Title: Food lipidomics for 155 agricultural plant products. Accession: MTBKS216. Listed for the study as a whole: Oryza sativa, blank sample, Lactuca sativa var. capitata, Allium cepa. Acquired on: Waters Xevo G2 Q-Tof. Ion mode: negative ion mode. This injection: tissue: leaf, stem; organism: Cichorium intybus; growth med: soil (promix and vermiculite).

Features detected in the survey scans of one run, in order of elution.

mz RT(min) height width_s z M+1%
669.453 8.82 8.4e2 13 1 40
109.038 8.85 1.1e3 1 - -
672.475 8.91 9.2e2 2 - -
671.465 8.97 1.4e3 7 - -
180.839 8.98 8.7e2 14 - -
100.930 8.98 8.1e2 1 - -
696.478 8.98 7.6e2 2 1 47
109.040 9.01 9.4e2 6 - -
669.454 9.02 8.5e2 4 - -
695.468 9.04 1.5e3 9 - -
669.449 9.05 1.0e3 3 - -
672.469 9.09 8.2e2 5 - -
100.933 9.12 9.4e2 3 - -
176.846 9.15 8.0e2 2 - -
693.452 9.15 1.5e3 10 1 32
109.040 9.15 9.5e2 5 - -
158.974 9.18 8.4e2 3 - -
696.482 9.20 7.6e2 4 - -
830.706 9.20 1.7e3 2 - -
645.657 9.21 1.2e3 9 - -
829.712 9.21 2.3e3 5 1 47
671.468 9.22 1.6e3 22 1 50
669.454 9.23 8.9e2 4 - -
974.814 9.25 1.0e3 7 - -
696.471 9.34 7.9e2 5 - -
693.454 9.36 1.1e3 15 1 40
695.471 9.38 1.3e3 12 - -
100.933 9.39 9.9e2 6 - -
669.455 9.42 1.0e3 6 - -
696.466 9.42 9.2e2 3 - -
180.841 9.47 8.1e2 16 - -
695.468 9.49 1.8e3 12 - -
669.457 9.49 7.9e2 2 - -
671.468 9.50 1.8e3 13 - -
158.977 9.50 9.5e2 3 - -
178.843 9.52 2.1e3 41 - -
696.471 9.53 7.9e2 2 - -
176.845 9.54 1.2e3 5 - -
672.476 9.58 7.8e2 3 - -
180.838 9.58 9.0e2 3 - -
669.451 9.59 9.0e2 5 - -
695.466 9.67 1.6e3 40 - -
1002.846 9.70 8.8e2 7 1 78
693.450 9.74 1.0e3 14 - -
696.467 9.74 8.5e2 4 - -
674.691 9.75 7.6e2 4 - -
673.687 9.76 1.0e3 5 - -
176.842 9.76 8.3e2 5 - -
100.933 9.79 8.4e2 4 - -
176.845 9.80 9.5e2 4 - -
669.447 9.80 8.1e2 4 - -
693.456 9.80 1.5e3 3 - -
672.468 9.84 8.4e2 2 - -
158.976 9.85 8.2e2 7 - -
176.845 9.85 7.7e2 1 - -
180.839 9.88 8.4e2 5 - -
176.845 9.92 8.3e2 4 - -
180.840 9.93 7.4e2 2 - -
697.482 9.94 9.3e2 2 - -
176.844 9.96 1.3e3 10 - -
693.450 9.98 1.2e3 16 - -
100.933 9.98 7.9e2 2 - -
158.975 10.05 8.0e2 10 - -
669.448 10.11 7.7e2 9 - -
695.457 10.15 1.3e3 4 - -
180.841 10.19 8.6e2 7 - -
109.040 10.23 7.7e2 2 - -
176.843 10.25 9.4e2 7 - -
695.461 10.30 1.1e3 2 - -
176.840 10.34 8.1e2 2 - -
671.463 10.34 1.9e3 5 - -
180.839 10.35 1.0e3 8 - -
669.450 10.36 9.3e2 12 - -
695.465 10.37 1.2e3 5 - -
158.974 10.37 8.0e2 14 - -
694.451 10.38 7.6e2 2 - -
109.040 10.40 7.4e2 17 - -
176.841 10.42 1.0e3 2 - -
176.843 10.44 1.1e3 17 - -
695.464 10.49 1.6e3 16 - -
669.449 10.51 7.4e2 4 1 32
100.933 10.53 8.6e2 2 - -
180.836 10.56 8.9e2 2 - -
696.464 10.58 7.5e2 2 - -
178.844 10.64 1.1e3 3 - -
696.475 10.64 7.9e2 2 - -
178.843 10.69 1.7e3 34 - -
176.845 10.76 9.3e2 7 - -
937.537 10.86 4.4e3 1 1 80
951.517 10.86 2.6e3 1 1 82
940.530 10.86 8.5e2 2 - -
180.841 10.86 8.4e2 12 - -
158.977 10.86 8.0e2 5 - -
951.521 10.89 1.1e3 1 - -
937.533 10.89 1.7e3 1 - -
672.472 10.89 9.1e2 5 1 36
695.460 10.89 1.2e3 3 - -
693.451 10.94 1.1e3 18 - -
938.541 10.96 1.3e3 2 - -
951.512 10.96 1.1e3 2 1 71
